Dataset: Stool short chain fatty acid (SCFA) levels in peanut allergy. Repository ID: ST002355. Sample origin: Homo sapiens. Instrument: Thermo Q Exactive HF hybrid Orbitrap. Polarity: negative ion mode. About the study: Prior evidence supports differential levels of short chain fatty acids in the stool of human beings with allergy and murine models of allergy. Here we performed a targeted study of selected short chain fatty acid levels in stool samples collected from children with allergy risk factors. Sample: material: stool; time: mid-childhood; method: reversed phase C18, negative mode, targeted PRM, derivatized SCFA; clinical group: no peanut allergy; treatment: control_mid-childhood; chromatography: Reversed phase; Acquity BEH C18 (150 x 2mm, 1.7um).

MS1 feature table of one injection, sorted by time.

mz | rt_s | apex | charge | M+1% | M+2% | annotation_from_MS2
211.1276 | 493 | 1.8e5 | - | - | - |
309.1397 | 493 | 7.0e4 | - | - | - |
323.0843 | 493 | 6.8e4 | - | - | - |
438.0174 | 493 | 6.1e4 | - | - | - |
271.1130 | 493 | 4.8e4 | - | - | - |
304.1165 | 494 | 5.0e4 | - | - | - |
329.1370 | 494 | 4.8e4 | - | - | - |
261.0840 | 494 | 1.8e6 | 1 | 12 | 30 |
224.1007 | 494 | 1.6e5 | - | - | - |
288.1032 | 494 | 1.5e5 | - | - | - |
370.0299 | 494 | 8.5e4 | - | - | - |
221.8005 | 494 | 7.8e4 | - | - | - |
205.9367 | 494 | 7.8e4 | - | - | - |
339.0878 | 494 | 7.0e4 | - | - | - |
223.7983 | 494 | 6.6e4 | - | - | - |
323.0749 | 494 | 6.2e4 | - | - | - |
180.9228 | 494 | 5.8e4 | - | - | - |
207.8364 | 494 | 5.6e4 | - | - | - |
174.0295 | 495 | 5.6e4 | - | - | - |
309.1108 | 495 | 5.1e4 | - | - | - |
246.0631 | 495 | 4.9e4 | - | - | - |
167.0647 | 495 | 4.8e4 | - | - | - |
187.0730 | 496 | 7.1e4 | - | - | - |
222.0784 | 496 | 6.0e4 | - | - | - |
283.1314 | 496 | 5.0e4 | - | - | - |
254.0603 | 498 | 5.1e4 | - | - | - |
229.1320 | 498 | 8.9e4 | - | - | - |
275.0115 | 498 | 1.0e5 | - | - | - |
225.0472 | 499 | 2.9e5 | - | - | - |
225.1680 | 500 | 2.5e5 | - | - | - |
211.0389 | 500 | 5.1e4 | - | - | - |
263.0811 | 500 | 4.6e5 | - | - | - |
293.0949 | 500 | 1.8e5 | - | - | - |
262.0876 | 500 | 1.3e5 | - | - | - |
451.2221 | 500 | 1.0e5 | - | - | - |
323.0747 | 500 | 6.4e4 | - | - | - |
323.0841 | 500 | 6.0e4 | - | - | - |
271.1128 | 500 | 5.4e4 | - | - | - |
288.1033 | 500 | 9.8e4 | - | - | - |
225.1650 | 501 | 2.0e5 | - | - | - |
226.0498 | 501 | 4.9e4 | - | - | - |
222.0883 | 501 | 3.9e6 | 1 | 11 | - | C10H12N3O3-
258.0653 | 501 | 1.1e5 | - | - | - |
327.0326 | 501 | 5.6e4 | - | - | - |
210.1153 | 501 | 5.6e4 | - | - | - |
277.0094 | 502 | 5.7e4 | - | - | - |
206.0931 | 502 | 8.6e4 | - | - | - |
174.0300 | 502 | 6.5e4 | - | - | - |
187.0731 | 503 | 7.9e4 | - | - | - |
310.1425 | 503 | 5.4e4 | - | - | - |
363.1328 | 503 | 5.1e4 | - | - | - |
259.0838 | 504 | 4.9e4 | - | - | - |
187.0730 | 506 | 8.2e4 | - | - | - |
260.0902 | 506 | 4.8e4 | - | - | - |
174.0300 | 506 | 6.1e4 | - | - | - |
167.0355 | 507 | 4.9e4 | - | - | - |
161.0114 | 511 | 5.7e4 | - | - | - |
187.0730 | 512 | 7.8e4 | - | - | - |
184.0277 | 512 | 6.2e4 | - | - | - |
316.1977 | 513 | 5.3e4 | - | - | - |
174.0301 | 516 | 5.3e4 | - | - | - |
174.0299 | 517 | 4.9e4 | - | - | - |
187.0731 | 518 | 9.9e4 | - | - | - |
187.0732 | 520 | 1.1e5 | - | - | - |
187.0732 | 525 | 1.1e5 | - | - | - |
336.1218 | 525 | 5.5e4 | - | - | - |
302.1372 | 525 | 5.4e4 | - | - | - |
199.0826 | 525 | 5.1e4 | - | - | - |
346.1270 | 525 | 5.1e4 | - | - | - |
281.0795 | 525 | 4.9e4 | - | - | - |
187.0730 | 528 | 9.0e4 | - | - | - |
202.0386 | 528 | 5.7e4 | - | - | - |
387.1062 | 528 | 7.5e5 | 1 | 18 | - |
176.0225 | 529 | 5.6e4 | - | - | - |
332.1115 | 529 | 5.4e4 | - | - | - |
378.1435 | 529 | 5.0e4 | - | - | - |
203.9390 | 530 | 7.4e4 | - | - | - |
187.0731 | 531 | 9.5e4 | - | - | - |
159.0556 | 531 | 5.9e4 | - | - | - |
281.0795 | 531 | 5.1e4 | - | - | - |
282.0998 | 531 | 5.0e4 | - | - | - |
255.1100 | 532 | 5.0e4 | - | - | - |
358.1273 | 533 | 5.3e4 | - | - | - |
174.0301 | 534 | 7.3e4 | - | - | - |
216.0775 | 534 | 5.2e4 | - | - | - |
187.0732 | 534 | 1.4e5 | - | - | - |
185.0576 | 534 | 6.3e4 | - | - | - |
165.0297 | 534 | 5.9e4 | - | - | - |
209.0578 | 534 | 5.1e4 | - | - | - |
329.1369 | 534 | 5.0e4 | - | - | - |
198.0668 | 534 | 4.9e4 | - | - | - |
233.0870 | 535 | 5.0e4 | - | - | - |
188.0673 | 536 | 5.1e4 | - | - | - |
187.0730 | 537 | 6.2e4 | - | - | - |
203.9390 | 538 | 8.9e4 | - | - | - |
165.9782 | 538 | 8.0e4 | - | - | - |
349.1170 | 539 | 6.0e4 | - | - | - |
187.0730 | 540 | 9.9e4 | - | - | - |
346.1270 | 540 | 5.5e4 | - | - | - |
269.0896 | 540 | 5.3e4 | - | - | - |
154.0249 | 540 | 5.2e4 | - | - | - |
209.0577 | 543 | 4.8e4 | - | - | - |
187.0731 | 543 | 1.0e5 | - | - | - |
187.0731 | 544 | 1.2e5 | - | - | - |
200.0825 | 544 | 5.3e4 | - | - | - |
401.1218 | 545 | 8.9e4 | - | - | - |
322.1423 | 545 | 5.3e4 | - | - | - |
174.0301 | 546 | 7.2e4 | - | - | - |
229.0497 | 546 | 6.7e4 | - | - | - |
156.0308 | 546 | 5.9e4 | - | - | - |
352.1277 | 546 | 5.4e4 | - | - | - |
378.1436 | 546 | 5.2e4 | - | - | - |
163.0253 | 546 | 5.1e4 | - | - | - |
346.1270 | 546 | 5.1e4 | - | - | - |
367.1275 | 546 | 5.0e4 | - | - | - |
329.1369 | 546 | 4.9e4 | - | - | - |
174.0495 | 546 | 4.9e4 | - | - | - |
182.0928 | 546 | 4.8e4 | - | - | - |
279.1213 | 546 | 4.8e4 | - | - | - |
266.0795 | 546 | 5.5e4 | - | - | - |
326.1010 | 546 | 5.2e4 | - | - | - |
215.1285 | 547 | 1.5e5 | - | - | - |
187.0732 | 548 | 1.2e5 | - | - | - |
295.1314 | 552 | 5.1e4 | - | - | - |
174.0300 | 552 | 5.9e4 | - | - | - |
290.1009 | 552 | 5.7e4 | - | - | - |
367.1275 | 552 | 5.6e4 | - | - | - |
261.0741 | 552 | 5.5e4 | - | - | - |
229.1092 | 552 | 5.0e4 | - | - | - |
321.1317 | 552 | 4.9e4 | - | - | - |
282.0997 | 552 | 4.9e4 | - | - | - |
187.0733 | 552 | 1.2e5 | - | - | - |
324.1326 | 552 | 4.9e4 | - | - | - |
161.0559 | 553 | 5.2e4 | - | - | - |
180.0883 | 553 | 5.2e4 | - | - | - |
211.0389 | 555 | 5.2e4 | - | - | - |
326.1009 | 555 | 6.0e4 | - | - | - |
153.0489 | 555 | 5.3e4 | - | - | - |
317.1005 | 556 | 7.2e4 | - | - | - |
263.0788 | 556 | 6.1e4 | - | - | - |
347.1376 | 556 | 5.1e4 | - | - | - |
350.1485 | 556 | 5.0e4 | - | - | - |
187.0732 | 556 | 1.2e5 | - | - | - |
283.1314 | 556 | 6.9e4 | - | - | - |
358.1273 | 556 | 6.1e4 | - | - | - |
255.1101 | 556 | 5.6e4 | - | - | - |
185.0576 | 556 | 5.6e4 | - | - | - |
156.0769 | 556 | 5.0e4 | - | - | - |
200.0825 | 556 | 4.9e4 | - | - | - |
265.1208 | 557 | 6.3e4 | - | - | - |
329.1369 | 557 | 5.0e4 | - | - | - |
161.0114 | 558 | 6.5e4 | - | - | - |
357.1432 | 560 | 6.1e4 | - | - | - |
187.0732 | 560 | 1.5e5 | - | - | - |
216.0775 | 560 | 6.3e4 | - | - | - |
252.0739 | 560 | 6.1e4 | - | - | - |
381.1432 | 560 | 5.9e4 | - | - | - |
263.1151 | 560 | 5.4e4 | - | - | - |
301.1420 | 560 | 5.3e4 | - | - | - |
292.1319 | 560 | 5.2e4 | - | - | - |
303.1114 | 560 | 5.0e4 | - | - | - |
321.1317 | 560 | 4.9e4 | - | - | - |
290.1162 | 560 | 5.9e4 | - | - | - |
170.0352 | 560 | 5.6e4 | - | - | - |
233.1546 | 560 | 5.3e4 | - | - | - |
202.0812 | 561 | 5.4e4 | - | - | - |
349.1532 | 563 | 7.0e4 | - | - | - |
209.0828 | 563 | 5.6e4 | - | - | - |
231.0630 | 563 | 5.2e4 | - | - | - |
281.1373 | 563 | 7.9e5 | - | - | - |
229.1654 | 563 | 3.8e5 | - | - | - |
246.1577 | 563 | 3.6e5 | - | - | - |
283.1346 | 563 | 2.2e5 | - | - | - |
163.0253 | 563 | 6.1e4 | - | - | - |
245.1604 | 564 | 3.3e7 | 1 | 11 | 1 |
244.1543 | 564 | 4.0e6 | - | - | - |
242.1762 | 564 | 1.8e5 | - | - | - |
313.1482 | 564 | 1.2e5 | - | - | - |
491.3288 | 564 | 9.2e4 | - | - | - |
231.1811 | 564 | 8.0e4 | - | - | - |
174.0495 | 564 | 6.9e4 | - | - | - |
182.0928 | 564 | 6.2e4 | - | - | - |
380.1593 | 564 | 5.6e4 | - | - | - |
174.0302 | 564 | 1.2e5 | - | - | - |
185.0560 | 564 | 1.0e5 | - | - | - |
332.1116 | 564 | 7.2e4 | - | - | - |
300.1104 | 564 | 7.1e4 | - | - | - |
166.0250 | 564 | 6.9e4 | - | - | - |
277.0946 | 564 | 6.7e4 | - | - | - |
161.0559 | 564 | 6.4e4 | - | - | - |
322.1423 | 564 | 6.4e4 | - | - | - |
199.0816 | 564 | 6.2e4 | - | - | - |
216.0775 | 564 | 6.2e4 | - | - | - |
251.0899 | 564 | 5.8e4 | - | - | - |
273.0744 | 564 | 5.8e4 | - | - | - |
382.1385 | 564 | 5.6e4 | - | - | - |
360.1430 | 564 | 5.6e4 | - | - | - |
190.0384 | 564 | 5.5e4 | - | - | - |
302.1261 | 564 | 5.2e4 | - | - | - |
280.1313 | 565 | 1.4e5 | - | - | - |
282.1406 | 565 | 1.1e5 | - | - | - |
329.1930 | 565 | 9.7e4 | - | - | - |
266.1049 | 565 | 8.8e4 | - | - | - |
291.1662 | 565 | 8.4e4 | - | - | - |
354.1323 | 565 | 7.4e4 | - | - | - |
241.0730 | 565 | 7.4e4 | - | - | - |
266.0795 | 565 | 7.2e4 | - | - | - |
333.1319 | 565 | 7.0e4 | - | - | - |
159.0556 | 565 | 7.0e4 | - | - | - |
261.0742 | 565 | 7.0e4 | - | - | - |
191.0762 | 565 | 7.0e4 | - | - | - |
337.1533 | 565 | 6.8e4 | - | - | - |
356.1479 | 565 | 6.7e4 | - | - | - |
229.0921 | 565 | 6.6e4 | - | - | - |
319.1062 | 565 | 6.5e4 | - | - | - |
295.1313 | 565 | 6.4e4 | - | - | - |
198.0415 | 565 | 6.3e4 | - | - | - |
358.1272 | 565 | 6.2e4 | - | - | - |
200.0824 | 565 | 6.2e4 | - | - | - |
367.1275 | 565 | 5.9e4 | - | - | - |
326.1010 | 565 | 5.8e4 | - | - | - |
233.9845 | 565 | 5.7e4 | - | - | - |
347.1376 | 565 | 5.7e4 | - | - | - |
315.1326 | 565 | 5.4e4 | - | - | - |
349.1171 | 565 | 5.4e4 | - | - | - |
227.0573 | 565 | 5.3e4 | - | - | - |
156.0405 | 565 | 1.4e5 | - | - | - |
302.1372 | 565 | 8.6e4 | - | - | - |
265.1057 | 565 | 7.8e4 | - | - | - |
259.0838 | 565 | 7.8e4 | - | - | - |
233.0871 | 565 | 7.6e4 | - | - | - |
268.1055 | 565 | 7.4e4 | - | - | - |
229.1092 | 565 | 7.3e4 | - | - | - |
357.1431 | 565 | 7.2e4 | - | - | - |
185.0576 | 565 | 7.2e4 | - | - | - |
305.1369 | 565 | 6.7e4 | - | - | - |
269.0896 | 565 | 6.6e4 | - | - | - |
259.1313 | 565 | 6.1e4 | - | - | - |
180.0883 | 565 | 6.1e4 | - | - | - |
159.0402 | 565 | 6.1e4 | - | - | - |
363.1328 | 565 | 5.8e4 | - | - | - |
151.0252 | 565 | 5.6e4 | - | - | - |
234.0883 | 565 | 5.3e4 | - | - | - |
218.0568 | 565 | 5.3e4 | - | - | - |
334.1170 | 565 | 5.3e4 | - | - | - |
242.1417 | 566 | 6.8e4 | - | - | - |
243.1481 | 566 | 5.2e5 | - | - | - |
245.0937 | 566 | 1.6e5 | - | - | - |
164.9467 | 567 | 6.4e4 | - | - | - |
236.1039 | 568 | 3.4e5 | - | - | - |
213.0628 | 569 | 5.7e4 | - | - | - |
154.0249 | 569 | 6.0e4 | - | - | - |
261.0741 | 569 | 5.7e4 | - | - | - |
372.1429 | 569 | 5.2e4 | - | - | - |
321.1317 | 569 | 6.7e4 | - | - | - |
345.1320 | 569 | 6.0e4 | - | - | - |
251.0687 | 569 | 5.8e4 | - | - | - |
282.0998 | 569 | 5.7e4 | - | - | - |
308.1005 | 569 | 5.1e4 | - | - | - |
165.0297 | 570 | 7.6e4 | - | - | - |
344.1114 | 570 | 7.5e4 | - | - | - |
254.0898 | 570 | 7.4e4 | - | - | - |
381.1433 | 570 | 6.9e4 | - | - | - |
170.0352 | 570 | 6.5e4 | - | - | - |
310.1165 | 570 | 6.5e4 | - | - | - |
329.1369 | 570 | 6.4e4 | - | - | - |
279.1212 | 570 | 6.2e4 | - | - | - |
205.0919 | 570 | 6.2e4 | - | - | - |
238.1097 | 570 | 6.0e4 | - | - | - |
189.0605 | 570 | 6.0e4 | - | - | - |
341.1117 | 570 | 6.0e4 | - | - | - |
263.1151 | 570 | 5.9e4 | - | - | - |
244.1031 | 570 | 5.1e4 | - | - | - |
182.0929 | 570 | 5.1e4 | - | - | - |
175.0506 | 570 | 5.1e4 | - | - | - |
301.1168 | 570 | 4.9e4 | - | - | - |
323.1013 | 570 | 4.9e4 | - | - | - |
318.1213 | 571 | 5.3e4 | - | - | - |
229.0497 | 572 | 6.2e4 | - | - | - |
357.1431 | 572 | 5.6e4 | - | - | - |
180.0883 | 572 | 4.9e4 | - | - | - |
273.0743 | 572 | 5.6e4 | - | - | - |
242.1159 | 573 | 5.6e4 | - | - | - |
331.0799 | 574 | 1.1e5 | - | - | - |
205.9659 | 574 | 5.0e4 | - | - | - |
229.1204 | 574 | 5.7e4 | - | - | - |
159.0402 | 575 | 5.8e4 | - | - | - |
159.9785 | 575 | 5.3e4 | - | - | - |
215.0762 | 576 | 8.8e4 | - | - | - |
245.0681 | 576 | 8.2e4 | - | - | - |
229.1092 | 576 | 6.7e4 | - | - | - |
202.0817 | 576 | 6.5e4 | - | - | - |
199.0822 | 576 | 6.4e4 | - | - | - |
302.1260 | 576 | 6.1e4 | - | - | - |
175.0506 | 576 | 5.8e4 | - | - | - |
221.0870 | 576 | 5.6e4 | - | - | - |
163.0252 | 576 | 5.5e4 | - | - | - |
290.1010 | 576 | 5.2e4 | - | - | - |
334.1270 | 576 | 5.0e4 | - | - | - |
175.0811 | 576 | 5.0e4 | - | - | - |
211.0389 | 576 | 5.9e4 | - | - | - |
344.1478 | 576 | 5.9e4 | - | - | - |
172.0720 | 576 | 5.7e4 | - | - | - |
345.1319 | 576 | 5.6e4 | - | - | - |
324.1327 | 576 | 5.4e4 | - | - | - |
251.0900 | 576 | 5.1e4 | - | - | - |
360.1428 | 576 | 5.0e4 | - | - | - |
210.0516 | 577 | 8.0e4 | - | - | - |
161.0653 | 577 | 5.8e4 | - | - | - |
229.0921 | 577 | 5.7e4 | - | - | - |
295.1313 | 577 | 5.4e4 | - | - | - |
244.1030 | 577 | 5.1e4 | - | - | - |
163.0980 | 578 | 6.1e4 | - | - | - |
160.9752 | 578 | 6.3e4 | - | - | - |
479.2534 | 579 | 1.3e5 | - | - | - |
262.0847 | 579 | 6.7e4 | - | - | - |
279.1212 | 579 | 5.8e4 | - | - | - |
238.1157 | 579 | 1.5e5 | - | - | - |
185.0661 | 579 | 6.6e4 | - | - | - |
332.1114 | 579 | 6.6e4 | - | - | - |
319.1062 | 579 | 6.5e4 | - | - | - |
311.1012 | 579 | 6.1e4 | - | - | - |
301.1168 | 579 | 6.0e4 | - | - | - |
202.0813 | 579 | 5.9e4 | - | - | - |
292.1319 | 579 | 5.9e4 | - | - | - |
303.1112 | 579 | 5.7e4 | - | - | - |
229.1091 | 579 | 5.4e4 | - | - | - |
367.1638 | 579 | 5.1e4 | - | - | - |
239.1227 | 580 | 3.6e7 | 1 | 12 | - |
275.0998 | 580 | 7.8e5 | - | - | - |
240.1199 | 580 | 3.5e5 | - | - | - |
277.0969 | 580 | 2.5e5 | 1 | 23 | - |
285.1284 | 580 | 9.7e4 | - | - | - |
265.1480 | 580 | 9.2e4 | - | - | - |
225.1434 | 580 | 8.4e4 | - | - | - |
323.1553 | 580 | 8.4e4 | - | - | - |
199.0814 | 580 | 7.1e4 | - | - | - |
350.1484 | 580 | 6.3e4 | - | - | - |
305.1369 | 580 | 5.3e4 | - | - | - |
332.1377 | 580 | 5.1e4 | - | - | - |
341.1117 | 580 | 5.0e4 | - | - | - |
223.1277 | 580 | 3.7e5 | - | - | - |
307.1105 | 580 | 1.1e5 | - | - | - |
268.1204 | 580 | 5.9e4 | - | - | - |
156.0769 | 580 | 5.7e4 | - | - | - |
382.1385 | 580 | 5.2e4 | - | - | - |
202.0386 | 581 | 5.7e4 | - | - | - |
360.1329 | 581 | 5.7e4 | - | - | - |
184.0277 | 581 | 6.4e4 | - | - | - |
236.1040 | 582 | 3.8e5 | - | - | - | C11H14N3O3-
239.1899 | 582 | 1.7e5 | - | - | - |
239.0589 | 582 | 1.6e5 | - | - | - |
205.9658 | 582 | 6.6e4 | - | - | - |
165.0297 | 584 | 6.3e4 | - | - | - |
275.0114 | 586 | 1.0e5 | - | - | - |
248.9604 | 586 | 7.5e4 | - | - | - |
184.9153 | 586 | 5.0e4 | - | - | - |
273.0745 | 587 | 5.0e4 | - | - | - |
305.1369 | 588 | 6.6e4 | - | - | - |
221.0870 | 588 | 5.6e4 | - | - | - |
213.0627 | 588 | 5.9e4 | - | - | - |
153.0489 | 589 | 6.8e4 | - | - | - |
209.0829 | 589 | 5.3e4 | - | - | - |
198.0668 | 589 | 6.3e4 | - | - | - |
255.1101 | 589 | 5.9e4 | - | - | - |
188.0673 | 589 | 5.3e4 | - | - | - |
200.0824 | 591 | 6.9e4 | - | - | - |
324.1326 | 591 | 6.5e4 | - | - | - |
299.1010 | 591 | 5.8e4 | - | - | - |
344.1114 | 591 | 5.8e4 | - | - | - |
319.1062 | 591 | 5.7e4 | - | - | - |
174.0858 | 591 | 5.4e4 | - | - | - |
352.1168 | 591 | 5.3e4 | - | - | - |
187.0733 | 592 | 1.8e5 | - | - | - |
227.0787 | 592 | 1.0e5 | - | - | - |
246.0632 | 592 | 8.4e4 | - | - | - |
268.1055 | 592 | 8.3e4 | - | - | - |
180.0519 | 592 | 7.5e4 | - | - | - |
264.0740 | 592 | 7.3e4 | - | - | - |
198.0415 | 592 | 7.3e4 | - | - | - |
345.1319 | 592 | 7.1e4 | - | - | - |
281.0795 | 592 | 6.6e4 | - | - | - |
252.0739 | 592 | 6.6e4 | - | - | - |
151.0252 | 592 | 6.2e4 | - | - | - |
274.1312 | 592 | 5.8e4 | - | - | - |
229.0919 | 592 | 5.7e4 | - | - | - |
161.0559 | 592 | 5.6e4 | - | - | - |
301.1168 | 592 | 5.4e4 | - | - | - |
296.1001 | 592 | 5.4e4 | - | - | - |
156.0769 | 592 | 5.4e4 | - | - | - |
302.1259 | 592 | 5.1e4 | - | - | - |
301.1419 | 592 | 6.7e4 | - | - | - |
216.0775 | 592 | 6.6e4 | - | - | - |
263.1263 | 592 | 5.6e4 | - | - | - |
172.0720 | 592 | 5.6e4 | - | - | - |
303.1112 | 592 | 5.3e4 | - | - | - |
180.0883 | 592 | 5.1e4 | - | - | - |
229.0497 | 593 | 6.7e4 | - | - | - |
188.0672 | 593 | 6.1e4 | - | - | - |
263.1150 | 593 | 5.6e4 | - | - | - |
